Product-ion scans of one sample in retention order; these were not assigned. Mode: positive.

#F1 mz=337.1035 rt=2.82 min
mz[337.1054]=100
mz[303.2285]=8
mz[155.0689]=7
mz[111.0775]=6
mz[159.0974]=6
mz[318.9778]=4
mz[335.1804]=4
mz[334.8706]=4
mz[335.2096]=3
mz[329.8639]=3

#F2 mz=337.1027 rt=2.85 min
mz[337.1041]=100
mz[105.0330]=10
mz[125.0923]=9
mz[335.1943]=9
mz[267.0552]=8
mz[235.0502]=8
mz[180.1023]=7
mz[274.8867]=7
mz[202.1093]=7
mz[239.1624]=6
mz[216.0943]=6
mz[261.1006]=5
mz[186.8703]=2
mz[207.7740]=2
mz[301.1611]=2

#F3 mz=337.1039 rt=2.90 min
mz[337.1063]=100
mz[101.0570]=11
mz[179.9987]=9
mz[319.0564]=9
mz[132.0586]=9
mz[232.9216]=9
mz[335.1459]=9
mz[294.9563]=7
mz[128.1065]=7
mz[218.0786]=7
mz[207.1379]=7
mz[234.9624]=7
mz[335.1901]=7
mz[100.0784]=6
mz[303.0486]=6
mz[335.2245]=5
mz[262.0645]=4

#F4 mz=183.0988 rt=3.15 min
mz[183.0993]=100
mz[159.9665]=38
mz[107.0882]=33
mz[165.0525]=27
mz[95.0817]=26
mz[155.1258]=26
mz[113.9652]=26
mz[142.0327]=23
mz[141.9591]=18
mz[177.9738]=15
mz[162.0092]=14
mz[165.0934]=14
mz[165.0039]=12

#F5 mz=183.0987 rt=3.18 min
mz[183.0979]=100
mz[167.0979]=31
mz[159.9677]=28
mz[177.9814]=26
mz[113.0655]=24
mz[125.0568]=23
mz[124.0855]=22
mz[136.0844]=21
mz[157.9839]=19
mz[161.0954]=19
mz[134.9623]=19
mz[165.9235]=18
mz[166.0929]=16
mz[165.0934]=15
mz[123.0495]=14
mz[163.9388]=14
mz[155.1109]=13
mz[161.9585]=8

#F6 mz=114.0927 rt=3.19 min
mz[114.0922]=100
mz[114.0545]=26

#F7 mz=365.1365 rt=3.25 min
mz[365.1361]=100
mz[222.0813]=19
mz[313.2135]=16
mz[346.2371]=16
mz[331.0475]=14
mz[269.0250]=13
mz[223.1302]=12
mz[234.9437]=12
mz[235.1239]=11
mz[276.1201]=11
mz[174.1525]=10
mz[263.0742]=10
mz[347.1381]=10
mz[351.2428]=10
mz[193.1458]=8
mz[163.0782]=8
mz[298.8368]=7
mz[325.1354]=5
mz[168.0028]=3

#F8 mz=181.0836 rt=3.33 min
mz[181.0837]=100
mz[159.9758]=72
mz[113.9631]=65
mz[145.0989]=65
mz[103.0728]=59
mz[140.0460]=54
mz[137.0969]=50
mz[163.1189]=50
mz[162.1005]=43
mz[165.0867]=39

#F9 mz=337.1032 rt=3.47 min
mz[337.1049]=100
mz[175.1268]=9
mz[318.9182]=7
mz[253.0112]=7
mz[335.1886]=6
mz[335.2177]=4

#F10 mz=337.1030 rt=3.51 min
mz[337.1051]=100
mz[183.0948]=12
mz[313.9752]=11
mz[335.2166]=7
mz[159.1199]=6
mz[322.0973]=5
mz[332.8617]=5
mz[333.6652]=5
mz[319.1910]=4
mz[334.9760]=4
mz[133.0857]=3

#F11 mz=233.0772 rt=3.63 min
mz[233.0797]=100
mz[197.1408]=8
mz[215.0364]=7
mz[175.0789]=4
mz[211.0136]=4

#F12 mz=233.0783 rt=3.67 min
mz[233.0781]=100
mz[109.0654]=14
mz[216.1269]=11
mz[157.1016]=9
mz[217.1646]=8
mz[187.9885]=7
mz[207.0488]=7
mz[197.1155]=5
mz[217.1000]=4

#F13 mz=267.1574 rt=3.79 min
mz[267.1555]=100
mz[125.0994]=36
mz[207.1465]=31
mz[234.0810]=29
mz[249.1402]=26
mz[145.1087]=25
mz[209.1203]=23
mz[111.1154]=23
mz[126.0546]=19
mz[249.1735]=19
mz[193.0852]=18
mz[248.1968]=16
mz[254.2445]=14
mz[250.9465]=12

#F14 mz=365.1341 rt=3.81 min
mz[365.1367]=100
mz[282.0950]=27
mz[251.1288]=21
mz[282.9519]=17
mz[187.0364]=13
mz[307.0999]=13
mz[308.0639]=13
mz[306.1479]=11
mz[307.1279]=9
mz[362.0585]=9

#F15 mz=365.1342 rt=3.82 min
mz[365.1333]=100
mz[300.2560]=28
mz[363.1841]=26
mz[307.2182]=25
mz[315.1081]=23
mz[243.1049]=21
mz[231.0824]=20
mz[348.9911]=20
mz[210.1141]=15
mz[251.0905]=14
mz[278.9426]=13
mz[303.2102]=11
mz[305.2039]=11
mz[363.0287]=10
mz[183.0890]=7
mz[361.3005]=7
mz[116.8574]=4

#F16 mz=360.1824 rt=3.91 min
mz[163.0755]=100
mz[95.0875]=31
mz[169.1196]=27
mz[164.0688]=21
mz[183.0919]=21
mz[295.0375]=19
mz[293.1693]=18

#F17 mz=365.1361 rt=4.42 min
mz[365.1359]=100
mz[233.1706]=23
mz[117.0882]=22
mz[332.2263]=22
mz[215.0625]=20
mz[223.0023]=20
mz[305.1387]=18
mz[363.2271]=17
mz[202.1040]=15
mz[288.9399]=15
mz[347.1864]=15
mz[140.0626]=14
mz[181.0848]=14
mz[284.1261]=13
mz[314.9252]=13
mz[347.3126]=13
mz[343.0207]=12

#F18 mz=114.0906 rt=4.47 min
mz[114.0934]=100
mz[97.0278]=26

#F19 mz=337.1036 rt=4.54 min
mz[337.1058]=100
mz[327.4080]=17
mz[335.1029]=10
mz[227.1817]=8
mz[240.9395]=8
mz[335.1817]=7
mz[118.8660]=6
mz[321.1038]=6

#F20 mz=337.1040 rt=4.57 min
mz[337.1058]=100
mz[225.9514]=12
mz[167.0705]=8
mz[283.1247]=6
mz[301.1458]=6
mz[335.1892]=5
mz[271.0750]=5
mz[333.7870]=3

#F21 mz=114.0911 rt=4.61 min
mz[114.0928]=100
mz[113.6381]=20
mz[113.0657]=17

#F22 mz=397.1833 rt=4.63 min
mz[397.1824]=100
mz[337.1034]=36
mz[101.0589]=24
mz[395.2780]=18
mz[301.1686]=16
mz[233.0125]=15
mz[235.0782]=15
mz[301.1306]=14
mz[339.0673]=14
mz[354.9852]=12
mz[235.1270]=10
mz[348.1854]=10
mz[368.8930]=10
mz[387.7008]=4

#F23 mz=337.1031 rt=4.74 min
mz[337.1042]=100
mz[335.2270]=15
mz[205.1614]=13
mz[209.0534]=11
mz[281.1291]=11
mz[281.0556]=9
mz[323.7788]=8
mz[195.0960]=6

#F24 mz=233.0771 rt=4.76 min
mz[233.0793]=100
mz[150.9355]=12
mz[101.0629]=10
mz[159.0974]=8
mz[217.1500]=8
mz[217.1089]=8
mz[214.8553]=7
mz[215.1298]=6

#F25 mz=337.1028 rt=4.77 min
mz[337.1037]=100
mz[185.0241]=12
mz[290.0786]=11
mz[279.2397]=9
mz[335.1864]=9
mz[177.1350]=8
mz[235.2584]=8
mz[278.8937]=7
mz[294.8568]=6
mz[322.1333]=6
mz[279.1565]=5
mz[319.2090]=5
mz[317.1523]=4
mz[279.0999]=4
mz[333.7200]=3
mz[309.7972]=2

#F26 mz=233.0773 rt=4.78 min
mz[109.0448]=100
mz[209.1579]=94
mz[195.9099]=70
mz[205.1451]=67
mz[214.9958]=61
mz[179.1075]=55
mz[197.1159]=55
mz[219.1534]=36

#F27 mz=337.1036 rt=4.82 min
mz[337.1049]=100
mz[335.1773]=15
mz[269.1357]=10
mz[181.0818]=6
mz[321.2326]=6
mz[323.1021]=6
mz[276.1263]=5
mz[249.0188]=4
mz[243.0525]=3
mz[335.2162]=3
mz[324.8979]=2

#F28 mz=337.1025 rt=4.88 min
mz[87.0452]=100
mz[135.0670]=95
mz[213.2302]=80
mz[129.0575]=72
mz[252.1220]=72
mz[320.3033]=72
mz[297.0675]=62
mz[322.1236]=59
mz[335.1997]=59
mz[256.9290]=56
mz[274.9839]=54
mz[319.0926]=54
mz[255.1159]=51
mz[319.1923]=49
mz[319.2741]=46
mz[165.1069]=44
mz[303.0319]=38
mz[241.1636]=33

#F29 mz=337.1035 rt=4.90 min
mz[337.1022]=100
mz[238.8697]=14
mz[335.2122]=9
mz[232.0826]=6
mz[319.1760]=6
mz[317.1655]=5

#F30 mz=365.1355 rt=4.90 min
mz[365.1342]=100
mz[173.1886]=19
mz[175.1282]=18
mz[251.1217]=17
mz[350.2567]=16
mz[209.1133]=11
mz[205.1067]=11
mz[329.1972]=9
mz[319.2751]=9
mz[331.1802]=5
mz[267.1652]=4

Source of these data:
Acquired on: maXis
Study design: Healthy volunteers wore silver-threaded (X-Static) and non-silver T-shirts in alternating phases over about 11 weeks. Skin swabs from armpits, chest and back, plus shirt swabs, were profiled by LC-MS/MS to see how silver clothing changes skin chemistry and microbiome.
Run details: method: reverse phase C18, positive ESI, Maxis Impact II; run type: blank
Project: Lululemon clothes study
Tags: clothes, beauty
